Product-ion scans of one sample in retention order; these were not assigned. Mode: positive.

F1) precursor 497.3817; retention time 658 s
mass	I %
80.9494	2
152.9981	2
155.0187	3
171.0132	4
189.0247	2
193.0054	2
202.9018	2
223.0467	4
239.1076	2
249.8122	1
265.0259	2
283.1305	2
283.2624	2
336.7627	1
345.1323	2
370.2167	2
408.0417	2
427.9959	3
431.9562	2
439.8395	2
458.4384	2
475.3990	3
477.3988	2
492.6748	2
495.1837	3
495.3658	1
495.7974	2
497.3829	100

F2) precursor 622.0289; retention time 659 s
mass	I %
121.0143	1
171.0163	2
243.9410	2
247.9315	2
268.9350	1
287.9502	2
288.9347	2
289.9395	2
292.2691	1
329.9607	1
331.9543	2
333.9461	2
349.9760	1
352.9415	1
353.9585	1
393.9723	1
411.9801	1
455.9910	2
475.9935	2
477.9818	1
540.0088	5
541.0237	1
558.0128	2
619.3677	4
619.4314	2
619.5462	16
620.4201	2
622.0297	100

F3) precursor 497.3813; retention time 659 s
mass	I %
136.0623	3
140.0644	2
165.9257	2
171.0196	3
186.1272	2
248.0478	2
249.2112	2
276.2073	3
283.1769	2
297.1878	3
299.7895	2
299.8862	2
305.0533	2
331.1865	2
339.9367	2
359.2671	3
372.9677	2
391.0050	2
410.7138	3
476.4014	2
477.4075	5
478.3158	2
495.2292	3
495.3001	3
495.3569	4
495.4080	2
495.4365	3
497.3815	100

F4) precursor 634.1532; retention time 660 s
mass	I %
96.9170	6
209.0101	5
223.0659	11
226.0527	5
229.0353	8
287.0077	4
289.2553	5
298.0634	5
299.0811	6
301.0531	6
339.2847	6
355.0634	4
357.0678	7
358.0687	6
371.1180	10
373.0797	6
375.0943	6
387.6648	4
447.1152	8
453.3293	5
477.1672	4
501.0535	4
539.9439	4
545.3335	6
601.4764	5
631.4700	6
632.4056	4
634.1566	100

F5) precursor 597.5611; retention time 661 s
mass	I %
85.1002	4
97.0451	3
109.1007	5
117.0837	3
129.0477	4
131.0887	3
149.1003	3
197.1037	4
239.0959	5
266.0497	3
267.8727	3
314.7534	3
319.2180	3
330.0615	4
343.2457	4
362.0235	5
429.3431	4
432.2669	5
444.2902	4
454.1393	5
459.3106	3
506.3636	4
524.7845	3
537.4722	4
547.2162	4
594.4844	4
595.3765	5
597.5681	100

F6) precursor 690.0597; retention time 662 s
mass	I %
115.0779	20
161.0958	17
183.0503	18
186.1019	16
205.0192	17
215.1512	23
263.0220	16
313.2929	24
331.3042	49
353.2772	25
354.2844	78
355.2896	54
356.2588	20
356.2871	31
360.2479	17
366.7602	23
367.7643	17
463.2323	18
522.8696	17
522.9184	34
523.4091	58
523.9112	52
524.4083	94
524.8760	20
524.9192	75
525.4115	100
525.9149	52
526.4149	29

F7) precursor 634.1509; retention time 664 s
mass	I %
87.0393	6
99.0844	8
126.0502	6
139.0446	6
158.0556	6
223.0678	8
225.0435	6
225.0630	7
226.0399	16
229.1450	6
287.0001	9
306.2642	6
309.1787	7
355.0720	20
357.0721	14
358.0615	6
372.1014	15
373.1005	25
374.1068	12
375.0967	9
408.2891	6
431.7145	7
447.1304	6
449.0973	10
468.3594	5
479.4167	6
585.4049	6
634.1541	100

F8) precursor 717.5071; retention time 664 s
mass	I %
81.0314	17
101.0970	18
115.0757	10
117.0903	100
175.1334	40
176.1367	9
186.1251	24
215.1455	33
233.1765	33
244.1660	28
273.1872	10
291.2206	19
299.7282	10
300.2408	5
302.2087	19
313.1784	6
328.7642	5
331.2053	6
349.2610	17
371.2468	7
385.2397	6
385.2739	13
386.7790	5
389.2750	6
447.2956	9
488.4502	6
552.9256	5
571.4411	5

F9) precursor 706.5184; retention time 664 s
mass	I %
117.0902	59
118.0934	10
167.0558	9
175.1333	100
184.0731	8
204.1554	46
233.1764	63
254.9787	10
262.2002	16
291.2152	25
292.2140	8
299.0612	15
331.3014	10
349.2590	20
360.0386	9
371.0951	11
373.0996	8
407.3029	11
430.0897	8
445.1212	8
483.3545	8
522.9079	10
523.4095	9
523.9099	11
524.4133	22
524.9171	31
525.4159	16
525.9094	15

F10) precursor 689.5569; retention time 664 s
mass	I %
155.0450	9
171.0164	12
181.0546	9
193.0504	13
223.0978	12
252.9605	9
267.2744	9
269.0009	11
331.3022	28
353.2839	48
354.2866	54
355.2877	45
356.2877	31
366.7710	24
367.2703	15
376.1998	9
388.2324	18
522.9125	31
523.4177	43
523.9196	37
524.4126	100
524.9142	77
525.4159	29
525.9150	19
526.4075	22
527.9095	12
544.9394	9
687.4460	9

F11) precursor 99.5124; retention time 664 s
mass	I %
87.0052	52
88.0049	45
96.0091	51
97.0100	100
98.0037	20

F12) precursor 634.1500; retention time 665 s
mass	I %
131.0325	33
140.0691	28
163.0737	25
203.1270	24
217.0193	24
224.0618	22
225.0575	47
226.1401	29
227.0394	21
232.9973	27
258.1371	32
268.9868	38
285.0428	21
311.8880	24
349.2308	21
356.0850	22
358.0589	41
359.0730	27
372.1038	41
376.1085	35
403.0879	24
425.8563	23
449.1133	23
492.0886	23
585.4220	22
606.4612	22
631.4117	65
634.1489	100

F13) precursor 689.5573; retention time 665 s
mass	I %
101.0990	11
181.0477	12
313.2918	14
331.3040	23
332.3019	11
334.3115	10
353.2150	9
353.2823	30
354.2881	47
355.2338	11
355.2880	73
356.2851	41
367.2732	21
371.1000	11
404.2289	11
420.2429	13
522.9137	39
523.4073	40
523.9186	45
524.4140	100
524.9153	66
525.4098	76
525.9069	46
526.4120	21
526.9122	23
535.4246	9
544.9175	10
687.5277	9

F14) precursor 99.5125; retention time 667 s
mass	I %
87.0058	13
88.0025	36
89.9501	16
92.9493	12
95.9556	13
96.0089	13
97.0090	100
97.0284	16
97.9740	15
98.0096	27

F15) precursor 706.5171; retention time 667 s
mass	I %
101.0973	14
117.0906	100
118.0951	11
175.1325	71
176.1373	9
204.1555	27
231.1594	7
233.1740	75
234.1859	9
262.1975	34
291.2195	38
292.2219	8
309.2318	8
331.3019	9
349.2602	11
356.0740	10
372.1096	8
373.1155	9
381.3217	7
385.3350	11
407.3035	9
465.3367	14
522.9130	10
524.4263	29
524.9135	28
525.4125	10
525.9086	9
667.6049	6

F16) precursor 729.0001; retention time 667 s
mass	I %
81.0298	2
117.0905	8
184.0743	15
214.9855	2
215.1466	2
233.1754	2
258.9442	2
281.1655	2
291.2188	2
391.7927	2
524.9143	4
621.9503	2
679.4534	2
707.3517	2
717.5045	3
718.0083	4
719.0087	2
725.6105	11
725.8640	2
726.0220	23
726.5231	27
726.9481	2
727.0359	11
729.0035	100

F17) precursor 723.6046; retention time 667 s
mass	I %
99.0804	2
101.0993	2
117.0918	11
175.1284	5
215.1415	2
233.1705	2
302.2107	2
387.2388	2
539.4357	2
552.3940	2
554.9431	2
616.7059	2
662.4573	2
677.8508	2
715.5391	3
717.5212	3
718.0031	3
720.4550	2
720.5129	2
721.4635	2
721.5993	2
723.6055	100

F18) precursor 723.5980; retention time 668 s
mass	I %
81.0303	3
115.0746	2
117.0897	10
135.1026	2
175.1330	3
184.0794	1
215.1428	3
233.1756	3
244.1615	1
273.1936	1
359.2669	2
389.2783	3
393.2530	2
429.2751	1
538.4283	2
715.0240	2
717.5163	6
718.0223	1
718.5152	2
723.6012	100

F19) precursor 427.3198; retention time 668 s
mass	I %
90.0582	10
111.0052	11
143.0227	12
158.1111	9
163.0732	9
167.0561	18
183.0482	9
197.0989	10
233.1945	8
239.1458	13
282.1906	8
299.0928	8
302.8297	9
311.2011	9
312.2163	11
352.2842	9
355.2654	15
356.2737	13
371.2553	28
385.2349	21
386.2719	11
401.9732	8
404.3631	10
411.3190	17
412.2154	10
425.2127	42
425.3053	11
427.3158	100

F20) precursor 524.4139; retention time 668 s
mass	I %
107.0800	10
131.0830	10
132.0919	10
160.0373	9
181.0668	15
192.1474	10
196.0692	12
208.0005	10
239.1206	10
248.9736	10
249.1454	10
251.1151	9
260.9366	12
267.0325	12
268.9742	10
299.1369	12
331.2922	28
332.3061	13
351.0991	10
373.0249	10
375.7670	12
377.7749	10
455.2938	12
491.6628	12
522.5009	10
522.5456	12
522.5974	100
524.4128	19

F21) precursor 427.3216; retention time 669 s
mass	I %
114.0097	4
125.0585	5
167.0530	4
184.1158	3
191.0649	4
199.0831	3
203.0397	4
204.0397	4
213.1015	4
228.1131	3
270.1535	5
325.2097	5
327.1914	4
355.2653	4
359.2705	4
371.2554	10
373.2624	5
373.3337	5
385.2322	8
387.2426	6
406.3513	4
409.3076	7
424.3071	4
425.2154	24
425.2690	4
425.3241	6
425.3546	4
427.3167	100

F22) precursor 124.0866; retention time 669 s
mass	I %
78.0365	7
99.0233	7
102.9711	5
124.0854	100

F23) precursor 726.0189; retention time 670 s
mass	I %
102.1000	7
117.0945	17
146.0427	11
159.0977	7
184.0763	7
215.1455	14
233.1816	12
244.1639	13
257.9628	10
291.0110	7
323.2610	7
389.2517	9
441.8513	7
447.2985	13
503.2859	7
503.3198	8
525.4132	8
715.0324	7
717.5110	21
723.1388	9
723.5340	27
723.5997	44
724.0453	15
726.0202	100

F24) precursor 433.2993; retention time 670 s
mass	I %
90.9748	5
123.0387	7
178.9988	19
191.1899	7
194.9988	7
196.9781	5
197.0140	13
198.0161	11
198.9933	15
213.0080	31
214.0083	6
214.9878	17
215.0214	8
217.0014	14
229.0026	31
230.0065	7
232.9950	9
233.9072	5
241.1172	8
261.8904	6
265.0707	6
267.0893	13
281.0995	8
298.1029	6
316.1151	9
413.2158	6
431.3542	8
433.2993	100

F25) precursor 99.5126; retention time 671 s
mass	I %
87.0012	16
88.0047	12
97.0098	100
98.0056	25

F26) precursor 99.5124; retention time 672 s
mass	I %
74.9397	23
88.0053	49
89.0019	14
90.9459	14
96.0070	31
97.0103	100

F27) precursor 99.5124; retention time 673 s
mass	I %
87.0046	35
88.0003	19
96.0094	34
96.9918	19
97.0103	100
98.0045	27

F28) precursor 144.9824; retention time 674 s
mass	I %
117.9565	5
117.9790	4
121.9661	100
122.0703	5
123.9606	12
132.9555	7
135.9719	8
144.9828	45

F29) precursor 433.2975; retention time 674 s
mass	I %
138.0925	10
164.9895	8
180.9815	19
194.9971	8
197.0055	22
198.0182	10
198.9896	21
199.9851	8
202.9422	8
210.9894	12
213.0130	33
214.9861	28
229.0026	58
231.0043	10
232.9853	19
247.0176	19
248.0108	9
248.9908	9
257.1943	9
267.0857	10
281.1074	11
282.9026	10
283.0821	13
310.3106	9
329.1457	8
390.7770	12
397.3554	9
433.2986	100

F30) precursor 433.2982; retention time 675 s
mass	I %
131.0810	10
167.0507	6
178.8026	6
180.9795	8
181.9921	7
182.9967	10
194.9978	20
196.9716	9
197.0124	25
198.9906	11
210.9543	7
211.9903	6
213.0079	55
214.9958	9
216.9961	11
228.9982	36
230.0003	9
231.0308	7
247.0117	23
270.0685	6
281.0914	8
283.0861	7
299.0818	7
331.0941	6
331.1714	7
409.2330	7
431.2453	6
433.2996	100

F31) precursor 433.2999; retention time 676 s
mass	I %
159.1154	8
178.9974	8
182.9935	12
191.1554	6
195.0037	6
197.0128	14
197.9727	6
198.0128	16
198.9932	17
210.9974	10
213.0094	26
214.0175	8
214.9878	19
215.9975	6
216.9985	7
229.0052	19
231.0137	12
232.9977	14
247.0088	17
263.8119	7
267.0910	11
281.1053	8
361.1928	7
395.7690	7
413.7886	7
431.1594	9
431.3294	6
433.2999	100

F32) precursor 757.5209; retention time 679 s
mass	I %
117.0905	3
125.0017	2
167.0491	2
167.0942	2
175.1312	2
184.0732	31
197.1312	1
215.1416	2
233.1707	2
244.1613	1
261.9062	1
280.2744	1
291.2080	2
385.6842	1
520.5138	1
708.4599	1
711.9702	3
713.9666	2
746.5311	2
747.0348	2
752.8141	1
754.0106	1
754.4929	1
754.5294	2
755.0419	14
755.5439	16
757.5215	100

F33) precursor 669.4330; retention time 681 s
mass	I %
87.0431	13
92.0554	2
101.0581	3
190.9634	2
204.0971	2
221.1336	2
239.0960	2
252.1601	2
258.1682	2
261.1700	3
341.1833	2
385.4149	2
431.0834	2
471.2344	2
517.3076	2
605.7174	2
646.4133	4
646.6155	2
646.9279	2
650.4169	3
657.8368	2
666.8434	2
666.9613	20
667.4519	14
669.4308	100

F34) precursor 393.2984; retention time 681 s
mass	I %
109.0262	3
113.1340	6
114.1360	5
119.0847	4
133.0560	4
140.9861	5
147.9055	4
149.0243	100
150.0323	7
161.0718	3
167.0336	17
170.0374	4
172.9347	3
180.1274	4
237.9296	3
279.1540	6
281.1725	3
310.8451	3
317.2944	4
333.1525	3
345.9869	3
349.0141	4
366.7299	4
390.8181	3
391.0006	3
391.2362	3
391.3202	3
393.2953	86

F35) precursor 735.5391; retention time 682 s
mass	I %
97.0661	6
101.0958	6
115.0780	6
117.0908	84
118.0966	12
137.1035	8
146.1122	11
157.1230	6
159.1356	7
175.1338	78
176.1354	10
184.0735	100
204.1275	5
204.1545	34
233.1745	61
234.1830	16
262.1982	29
262.2572	7
291.2183	23
292.2220	6
313.0445	5
320.2445	12
407.3018	20
465.3528	8
523.3902	5
575.5169	6
732.5525	19
733.5513	14

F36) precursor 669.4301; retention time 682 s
mass	I %
87.0238	2
87.0427	10
102.0632	2
133.0596	2
155.0184	2
167.0602	2
175.1422	2
200.1218	4
203.1338	2
226.1191	2
237.1245	2
261.1765	2
267.1500	2
289.1392	2
355.0697	2
359.0251	2
413.2719	2
430.0679	2
431.0737	3
474.2925	2
628.0947	2
646.4356	5
663.4182	3
666.9444	17
667.1035	2
667.2271	2
667.4511	23
669.4304	100

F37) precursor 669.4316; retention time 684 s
mass	I %
87.0426	9
95.0850	3
126.0551	4
157.1257	3
205.1296	4
229.1423	6
238.9707	4
258.1588	4
316.2062	3
342.7704	3
359.0301	4
429.0786	6
431.0760	4
473.2863	4
474.2996	4
530.7407	4
530.9435	3
531.8423	3
533.3819	4
603.6187	4
646.4411	4
647.4346	4
649.4034	3
651.5062	3
666.9558	30
667.4160	5
667.4600	8
669.4337	100

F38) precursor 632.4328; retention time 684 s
mass	I %
83.0191	2
157.0999	2
157.1223	3
165.0553	2
175.1331	2
180.1092	2
215.1650	2
227.0712	2
235.1576	6
242.2771	2
264.1714	2
264.2591	2
279.0675	3
284.7252	3
293.7023	3
380.2608	3
516.1688	2
532.6221	2
585.4033	3
591.6771	2
629.2714	2
629.4084	2
629.9556	18
630.2112	2
630.4458	12
632.4291	100

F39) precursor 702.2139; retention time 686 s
mass	I %
167.0581	12
223.0609	60
225.0485	24
239.0950	13
240.0936	15
266.9944	14
285.0125	40
286.0135	15
297.0867	15
299.0620	49
300.0617	13
303.0127	13
355.0737	69
357.0580	12
359.0291	24
371.1046	100
372.1037	43
373.0800	21
429.0898	17
430.0813	15
445.1182	54
446.1212	16
487.7245	13
579.9656	15
698.4460	15
698.9229	17
699.9711	19
702.2203	29

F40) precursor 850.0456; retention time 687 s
mass	I %
184.0704	5
212.8976	3
245.9447	5
256.0018	4
285.0331	4
297.0826	5
299.9341	3
350.1207	3
355.0699	3
357.0662	3
371.0997	5
431.9480	4
445.1216	3
451.9585	3
503.1219	4
504.1161	3
543.9605	6
563.9647	7
583.9580	4
655.9944	4
675.9843	14
695.9950	3
806.5337	4
807.8633	8
808.0032	100
808.1942	3
809.0065	19
850.0510	59

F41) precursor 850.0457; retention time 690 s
mass	I %
83.0481	3
175.9907	5
246.9173	4
247.9305	3
299.9296	4
305.9807	3
310.3198	3
327.9475	3
355.0733	10
359.3415	3
359.9467	4
368.0121	3
371.0821	3
371.1013	4
372.1029	3
430.0977	3
445.1089	3
471.9666	4
542.9390	3
543.9467	4
563.9697	8
603.4716	3
638.6183	3
675.9791	22
808.0015	100
808.9019	3
809.0058	16
850.0466	37

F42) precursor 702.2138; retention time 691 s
mass	I %
167.0546	17
184.0787	20
223.0657	20
225.0441	39
285.0057	17
297.0920	36
298.0880	12
299.0605	46
300.0570	12
301.0574	11
355.0668	57
356.0678	11
357.0598	16
359.0300	23
361.0246	13
371.1016	100
372.0963	22
373.0984	28
429.0898	25
430.0800	15
445.1262	45
446.1224	15
447.1086	11
698.4651	30
698.9565	37
699.4636	15
699.9550	17
702.2134	12

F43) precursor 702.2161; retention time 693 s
mass	I %
167.0552	11
184.0701	11
190.0649	6
223.0679	18
225.0464	7
227.0474	9
285.0113	8
286.0125	6
297.0815	30
299.0619	25
300.0680	10
355.0686	40
356.0692	13
371.1026	34
372.1095	21
373.1006	9
429.0886	19
431.1027	6
445.1210	28
446.1234	10
447.1182	16
698.4543	59
698.8881	6
698.9533	100
699.3661	8
699.4539	72
699.9551	15
700.4723	7

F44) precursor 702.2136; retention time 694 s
mass	I %
184.0736	12
223.0651	15
225.0444	12
285.0129	7
297.0844	9
299.0635	23
300.0690	7
355.0705	30
356.0670	5
359.0314	14
360.0300	11
371.1015	47
372.1055	10
373.0964	6
374.0894	6
429.0893	11
430.0961	8
445.1188	13
446.1179	7
667.1811	5
698.4542	85
698.9531	100
699.0275	6
699.4583	57
699.9504	17
700.4522	12
700.5549	7
702.2133	9

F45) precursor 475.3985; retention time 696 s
mass	I %
80.9481	45
96.9013	23
137.0133	40
139.0262	22
156.0059	30
171.0146	73
172.0112	33
197.0118	34
223.1180	90
229.0025	32
231.0170	22
239.1103	33
241.1078	48
247.0175	29
263.0995	32
281.1153	25
283.0937	22
301.0936	22
305.2057	25
391.3141	29
396.8113	24
433.2989	100
434.2944	28
453.3100	25
472.3331	23
472.3725	31
473.3086	60
473.3859	44

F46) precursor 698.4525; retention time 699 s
mass	I %
87.0438	14
132.9960	3
145.0912	3
223.0615	3
225.0404	12
262.2508	4
266.1505	3
266.9990	3
283.0359	3
285.0046	5
297.0817	3
299.0575	7
355.0302	3
355.0688	18
356.0720	3
359.0272	7
371.0978	5
429.0906	9
435.2574	3
445.1140	3
591.3561	3
675.4568	10
695.4448	3
695.5026	4
695.9691	34
696.3094	3
696.4720	11
698.4510	100

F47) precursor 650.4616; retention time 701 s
mass	I %
81.0305	29
99.0646	22
99.0798	52
101.0961	21
117.0921	9
157.1241	100
175.1296	18
177.1189	21
206.1402	89
207.1387	8
215.1651	9
235.1643	20
252.2720	11
264.1782	21
273.1956	12
290.7201	18
291.2174	9
293.1951	22
295.1838	9
371.2306	19
389.2993	10
429.2722	12
469.3127	8
522.4011	9
532.3634	10
647.3657	15
647.4418	25
648.4180	19

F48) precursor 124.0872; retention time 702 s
mass	I %
101.0280	4
124.0871	100

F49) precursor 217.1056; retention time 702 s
mass	I %
100.0252	8
133.9757	10
135.9274	8
139.9733	7
148.0564	4
153.9371	9
157.0322	13
158.0859	13
169.8727	6
169.9602	24
171.9447	8
174.9602	11
176.9444	15
188.9971	14
192.9644	13
194.9569	8
200.1253	9
204.0482	10
210.8898	6
217.1044	100

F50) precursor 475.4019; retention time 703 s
mass	I %
107.0807	9
107.9687	15
116.1558	10
153.0079	12
155.0191	28
171.0130	48
173.0223	11
199.0168	11
221.1010	10
223.1181	20
225.1249	12
229.0006	9
239.0157	9
239.1141	20
242.1372	10
247.0132	12
247.1334	10
307.1049	9
320.9607	11
334.0831	10
391.3091	14
433.3042	27
433.7693	9
434.2975	13
435.0739	10
472.3326	19
473.2955	33
475.3969	100

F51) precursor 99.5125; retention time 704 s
mass	I %
87.0054	32
88.0035	13
88.0245	15
89.0027	14
96.0093	18
97.0095	100
98.0060	57

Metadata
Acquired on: maXis
Run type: blank
Data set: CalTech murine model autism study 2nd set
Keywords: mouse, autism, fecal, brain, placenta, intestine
